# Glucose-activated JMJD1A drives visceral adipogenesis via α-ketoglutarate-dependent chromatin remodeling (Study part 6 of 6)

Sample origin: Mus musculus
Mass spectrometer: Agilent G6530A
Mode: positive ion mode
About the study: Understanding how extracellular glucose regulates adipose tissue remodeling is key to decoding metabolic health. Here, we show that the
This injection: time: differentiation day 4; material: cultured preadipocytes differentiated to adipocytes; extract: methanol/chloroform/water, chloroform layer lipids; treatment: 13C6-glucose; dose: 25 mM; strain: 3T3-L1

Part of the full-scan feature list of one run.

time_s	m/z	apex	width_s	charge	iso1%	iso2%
1174	329.160	2.8e2	7	-	-	-
1174	282.276	2.8e2	12	-	-	-
1174	437.344	2.2e2	17	-	-	-
1174	472.434	2.2e2	14	-	-	-
1175	111.089	3.9e2	39	-	-	-
1175	281.216	2.7e2	7	-	-	-
1175	402.283	2.3e2	7	-	-	-
1175	324.235	2.2e2	21	-	-	-
1176	163.131	4.4e2	5	-	-	-
1176	369.351	6.7e2	19	1	30	-
1176	207.161	3.7e2	6	-	-	-
1176	127.082	2.6e2	7	-	-	-
1176	109.071	2.4e2	11	-	-	-
1176	169.123	2.2e2	10	-	-	-
1177	127.111	3.4e2	25	-	-	-
1178	139.115	2.2e2	6	-	-	-
1178	426.366	4.2e2	44	-	-	-
1178	241.176	3.4e2	3	-	-	-
1178	133.085	3.2e2	24	-	-	-
1179	237.181	3.3e2	8	-	-	-
1179	141.112	2.6e2	6	-	-	-
1180	188.130	4.5e2	23	-	-	-
1180	226.198	3.4e2	25	-	-	-
1181	365.358	5.1e2	18	-	-	-
1181	241.173	3.2e2	3	-	-	-
1182	297.240	2.6e2	7	-	-	-
1182	300.253	2.3e2	8	-	-	-
1184	205.143	2.6e2	23	-	-	-
1184	336.325	2.5e2	3	-	-	-
1185	283.267	3.0e2	6	-	-	-
1185	239.149	2.4e2	7	-	-	-
1186	269.216	4.9e2	14	-	-	-
1186	241.214	4.2e2	28	-	-	-
1186	150.028	3.5e2	15	-	-	-
1186	133.089	2.8e2	5	-	-	-
1187	114.106	3.7e2	5	-	-	-
1187	402.284	2.8e2	12	-	-	-
1188	139.080	2.4e2	7	-	-	-
1188	344.227	2.2e2	8	-	-	-
1188	435.316	2.2e2	7	-	-	-
1189	760.825	5.2e2	9	-	-	-
1189	237.179	3.2e2	7	-	-	-
1189	228.230	2.5e2	6	-	-	-
1190	239.199	2.3e2	8	-	-	-
1190	203.127	2.2e2	10	-	-	-
1191	761.828	3.3e2	11	1	48	-
1191	313.332	2.6e2	3	-	-	-
1191	128.107	2.3e2	9	-	-	-
1193	241.176	3.7e2	5	-	-	-
1194	253.185	2.7e2	10	-	-	-
1194	249.204	2.6e2	9	-	-	-
1196	331.219	2.2e2	4	-	-	-
